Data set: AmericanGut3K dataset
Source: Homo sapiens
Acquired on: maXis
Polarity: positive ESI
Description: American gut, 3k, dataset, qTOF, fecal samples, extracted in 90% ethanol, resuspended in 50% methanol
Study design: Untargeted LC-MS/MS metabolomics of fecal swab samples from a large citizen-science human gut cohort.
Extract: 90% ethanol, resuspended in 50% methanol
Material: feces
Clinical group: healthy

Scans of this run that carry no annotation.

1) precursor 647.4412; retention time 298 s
[89.060 74]
[133.085 60]
[171.138 999]
[172.141 105]
[177.112 33]
[629.411 197]
[630.415 56]
[647.440 247]

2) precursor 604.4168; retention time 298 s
[89.059 64]
[133.085 76]
[171.138 999]
[172.141 91]
[585.385 158]
[586.387 49]
[602.412 463]

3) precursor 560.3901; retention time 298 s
[89.060 56]
[133.085 73]
[171.137 999]
[172.141 120]
[541.359 170]
[542.361 46]
[558.384 385]
[560.387 32]

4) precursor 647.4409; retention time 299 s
[89.060 51]
[133.085 73]
[171.137 999]
[172.142 104]
[629.412 114]
[647.441 157]

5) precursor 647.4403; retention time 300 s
[89.060 82]
[133.085 68]
[171.137 999]
[172.141 78]
[629.409 96]
[630.416 50]
[647.445 182]

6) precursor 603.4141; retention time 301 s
[89.060 105]
[133.085 31]
[171.138 999]
[172.141 127]
[585.383 179]
[586.387 56]
[603.414 137]

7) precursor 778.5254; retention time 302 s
[89.059 56]
[133.087 69]
[171.137 999]
[172.141 151]
[761.500 59]
[778.516 629]

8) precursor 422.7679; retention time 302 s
[83.087 73]
[89.056 70]
[93.074 75]
[107.072 121]
[115.086 63]
[122.104 68]
[127.111 126]
[133.080 136]
[148.057 98]
[166.086 103]
[168.915 73]
[171.139 999]
[172.141 154]
[177.106 81]
[196.085 78]
[203.149 68]
[207.054 60]
[215.183 96]
[220.093 60]
[223.169 55]
[224.230 55]
[227.192 60]
[240.117 118]
[246.129 169]
[259.155 70]
[271.125 83]
[277.103 60]
[309.155 60]
[313.224 55]
[317.283 75]
[334.179 65]
[363.184 58]
[371.294 88]
[393.139 93]
[420.192 65]

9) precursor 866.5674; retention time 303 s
[89.058 184]
[129.058 44]
[131.068 38]
[133.087 236]
[143.082 38]
[149.093 41]
[163.143 50]
[171.137 999]
[172.143 96]
[177.095 52]
[185.119 37]
[194.935 41]
[203.102 49]
[215.166 94]
[237.168 69]
[271.087 44]
[321.204 38]
[378.109 41]
[421.190 53]
[425.335 46]
[472.859 50]
[501.006 41]
[516.303 46]
[541.390 59]
[561.808 53]
[578.980 44]
[643.269 40]
[697.201 46]
[711.315 40]
[715.721 55]
[727.357 57]
[764.972 49]
[833.044 52]
[833.778 49]
[850.472 40]
[866.573 825]

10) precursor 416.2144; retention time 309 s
[107.087 41]
[111.045 31]
[119.085 999]
[120.088 159]
[129.057 53]
[135.080 180]
[391.148 48]

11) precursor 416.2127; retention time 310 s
[91.052 32]
[119.085 999]
[120.088 162]
[135.080 251]
[281.135 30]
[391.144 50]

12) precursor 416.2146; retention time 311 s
[117.950 44]
[119.085 999]
[120.089 175]
[135.080 146]
[165.099 46]
[277.187 31]
[295.016 54]
[323.263 46]
[357.141 39]
[358.133 32]
[391.144 37]
[401.236 37]
[409.153 113]

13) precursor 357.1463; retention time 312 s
[118.923 85]
[128.049 66]
[129.066 66]
[158.994 57]
[167.082 123]
[180.090 91]
[185.120 63]
[187.150 101]
[190.073 63]
[190.955 79]
[218.076 95]
[264.116 69]
[271.129 63]
[273.704 66]
[301.046 104]
[311.924 57]
[314.197 82]
[341.168 69]
[341.856 85]
[355.254 164]
[355.324 72]
[357.146 999]

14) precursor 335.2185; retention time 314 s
[86.029 101]
[121.065 101]
[125.129 94]
[155.085 68]
[178.121 126]
[185.124 91]
[192.098 101]
[197.117 55]
[232.104 68]
[257.161 84]
[265.129 81]
[282.072 114]
[289.133 84]
[318.132 81]
[335.215 999]

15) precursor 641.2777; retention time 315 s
[119.089 73]
[129.069 84]
[131.068 89]
[133.100 62]
[135.021 64]
[143.088 115]
[157.107 71]
[171.116 78]
[199.150 442]
[201.128 75]
[259.160 135]
[261.170 71]
[335.169 118]
[359.707 67]
[361.192 67]
[459.247 64]
[461.217 193]
[485.090 64]
[499.569 67]
[519.262 71]
[521.239 166]
[579.281 135]
[581.168 75]
[581.259 140]
[581.307 93]
[582.292 78]
[592.996 104]
[595.033 64]
[604.419 71]
[612.713 95]
[615.807 71]
[625.353 71]
[625.459 69]
[639.204 71]
[639.296 522]
[641.270 999]

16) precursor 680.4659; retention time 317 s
[131.070 64]
[133.093 75]
[175.150 54]
[187.145 42]
[189.130 43]
[193.028 43]
[199.145 66]
[205.064 50]
[207.138 54]
[210.121 52]
[213.160 43]
[215.102 68]
[216.124 42]
[243.114 52]
[269.188 45]
[289.160 42]
[321.119 49]
[330.203 43]
[335.164 99]
[353.169 61]
[357.011 52]
[357.143 47]
[376.195 42]
[381.184 56]
[414.674 61]
[427.153 45]
[461.207 64]
[501.148 43]
[511.040 43]
[563.366 42]
[565.246 56]
[623.032 43]
[647.322 64]
[671.921 50]
[677.400 42]
[680.463 999]

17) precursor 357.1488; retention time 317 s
[83.081 112]
[94.077 66]
[121.098 106]
[162.078 71]
[219.213 44]
[246.191 64]
[257.197 46]
[293.147 44]
[297.205 51]
[303.268 44]
[315.157 73]
[333.166 62]
[341.224 37]
[355.218 37]
[355.251 37]
[357.148 999]

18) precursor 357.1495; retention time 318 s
[91.051 75]
[95.015 44]
[133.065 80]
[135.120 83]
[163.065 42]
[172.121 60]
[177.127 67]
[181.026 62]
[196.119 65]
[215.175 62]
[246.148 91]
[257.221 44]
[258.995 42]
[261.909 54]
[287.207 57]
[308.996 96]
[310.244 65]
[315.185 109]
[321.253 67]
[325.122 75]
[326.170 80]
[332.191 78]
[339.259 54]
[355.195 42]
[355.250 210]
[357.147 999]

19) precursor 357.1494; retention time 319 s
[87.048 105]
[95.087 81]
[106.073 119]
[127.092 88]
[133.063 75]
[138.093 122]
[151.076 88]
[171.120 85]
[177.124 88]
[203.142 58]
[204.109 68]
[205.188 75]
[209.038 64]
[221.133 105]
[231.117 91]
[313.186 78]
[314.151 108]
[331.306 85]
[339.236 88]
[341.138 88]
[355.228 102]
[357.145 999]

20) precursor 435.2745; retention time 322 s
[119.084 90]
[133.103 162]
[149.040 90]
[173.083 126]
[178.945 101]
[219.047 93]
[237.185 137]
[240.993 129]
[259.999 83]
[277.018 86]
[297.146 126]
[303.014 122]
[309.053 115]
[318.023 129]
[329.109 108]
[359.247 101]
[369.056 122]
[369.284 137]
[373.213 108]
[375.261 111]
[387.151 316]
[387.697 104]
[390.176 104]
[396.154 86]
[398.651 90]
[399.292 86]
[405.162 999]
[406.169 86]
[407.155 101]
[408.147 147]
[413.207 90]
[423.169 460]
[428.180 223]
[429.174 97]
[430.192 101]
[433.214 223]

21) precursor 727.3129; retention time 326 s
[107.086 189]
[145.011 104]
[155.087 163]
[156.071 95]
[167.089 98]
[177.103 104]
[183.120 157]
[221.133 157]
[225.163 166]
[227.167 157]
[283.014 101]
[335.165 114]
[357.134 98]
[375.118 111]
[383.200 114]
[387.171 101]
[409.232 104]
[425.234 124]
[442.812 111]
[475.221 98]
[563.312 127]
[608.269 147]
[646.319 180]
[665.320 297]
[666.312 118]
[666.346 157]
[667.308 274]
[685.308 108]
[687.017 98]
[703.289 98]
[721.325 121]
[723.415 98]
[724.415 111]
[725.347 336]
[725.477 124]
[727.320 999]

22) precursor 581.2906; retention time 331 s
[79.053 74]
[117.071 195]
[119.088 156]
[131.088 80]
[133.100 102]
[145.089 178]
[148.121 74]
[156.110 107]
[159.121 110]
[185.092 107]
[201.164 299]
[202.167 112]
[223.153 71]
[228.203 80]
[232.247 85]
[259.200 82]
[260.205 85]
[261.184 140]
[280.190 74]
[290.705 85]
[331.140 118]
[342.317 132]
[401.241 187]
[409.177 74]
[441.272 80]
[443.210 102]
[450.046 85]
[461.250 156]
[462.252 121]
[463.182 88]
[463.239 132]
[501.280 80]
[502.275 123]
[521.289 112]
[523.252 233]
[581.297 999]

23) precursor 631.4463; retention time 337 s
[89.060 51]
[133.085 56]
[199.169 999]
[200.171 127]
[613.417 107]
[614.422 59]
[631.448 142]

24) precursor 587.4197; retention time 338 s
[89.060 45]
[133.084 42]
[199.169 999]
[200.172 148]
[569.391 138]
[570.393 49]
[587.420 100]

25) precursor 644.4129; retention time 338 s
[88.046 36]
[89.062 79]
[90.050 40]
[96.080 35]
[133.084 75]
[135.080 57]
[155.013 51]
[156.085 43]
[173.022 50]
[191.087 36]
[195.078 42]
[199.170 999]
[200.173 330]
[224.929 39]
[227.192 50]
[241.197 43]
[243.031 45]
[243.191 50]
[265.157 64]
[341.195 42]
[387.147 39]
[467.160 36]
[473.269 45]
[503.334 45]
[521.344 45]
[561.387 47]
[569.367 61]
[583.370 47]
[603.411 40]
[624.363 42]
[627.389 102]
[639.649 38]
[641.254 43]
[641.300 46]
[641.360 50]
[642.457 42]

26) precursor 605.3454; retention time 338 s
[95.050 30]
[118.089 22]
[127.112 26]
[136.144 32]
[139.108 21]
[145.102 28]
[147.120 41]
[161.094 28]
[187.105 31]
[199.163 64]
[200.166 57]
[202.175 55]
[228.182 22]
[229.201 32]
[269.206 37]
[271.209 34]
[275.108 26]
[300.191 23]
[317.062 50]
[336.218 22]
[341.306 34]
[348.117 23]
[389.175 25]
[393.230 32]
[407.190 22]
[420.220 30]
[452.210 29]
[456.751 31]
[483.203 24]
[507.106 25]
[547.347 62]
[562.583 27]
[579.253 34]
[587.376 24]
[603.413 52]
[605.351 999]

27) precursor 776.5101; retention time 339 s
[85.094 76]
[91.053 105]
[101.029 140]
[103.043 102]
[147.083 89]
[155.084 80]
[155.139 89]
[177.109 83]
[185.135 118]
[199.169 999]
[200.169 223]
[201.178 108]
[232.131 111]
[242.103 86]
[243.166 137]
[243.217 108]
[263.236 86]
[269.204 76]
[325.273 153]
[341.228 89]
[365.152 86]
[372.163 89]
[441.120 80]
[449.149 83]
[500.138 92]
[501.218 83]
[508.020 80]
[511.254 124]
[593.323 121]
[623.816 118]
[639.042 80]
[679.378 99]
[724.940 115]
[746.367 83]
[774.450 102]
[776.501 407]

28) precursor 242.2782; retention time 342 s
[85.101 90]
[109.103 73]
[123.115 73]
[127.140 80]
[133.065 58]
[155.959 70]
[180.999 63]
[227.924 73]
[242.280 999]

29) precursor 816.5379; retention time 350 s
[118.085 105]
[130.074 119]
[133.086 122]
[165.071 115]
[171.136 798]
[184.069 102]
[197.114 122]
[201.111 105]
[213.112 115]
[215.128 448]
[217.131 112]
[223.150 119]
[237.163 112]
[259.159 102]
[262.162 96]
[281.255 122]
[297.260 115]
[299.227 92]
[397.272 96]
[453.296 92]
[454.290 129]
[467.264 142]
[495.161 145]
[539.273 92]
[591.603 132]
[597.236 96]
[681.349 99]
[692.381 125]
[711.136 96]
[757.440 119]
[759.401 214]
[813.393 105]
[813.490 135]
[814.394 122]
[814.513 119]
[816.535 999]

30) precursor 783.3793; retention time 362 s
[93.065 118]
[119.084 118]
[133.085 138]
[157.100 101]
[163.113 98]
[171.137 223]
[187.147 179]
[199.149 115]
[203.097 105]
[292.250 108]
[309.199 145]
[335.161 111]
[340.260 95]
[385.138 111]
[448.715 101]
[484.292 125]
[491.330 132]
[525.283 118]
[543.282 152]
[544.345 98]
[544.784 149]
[573.320 98]
[590.262 101]
[603.333 125]
[661.349 111]
[721.308 135]
[722.353 122]
[723.351 283]
[724.378 216]
[759.231 98]
[765.430 122]
[779.496 149]
[780.393 155]
[781.396 797]
[781.534 402]
[783.383 999]
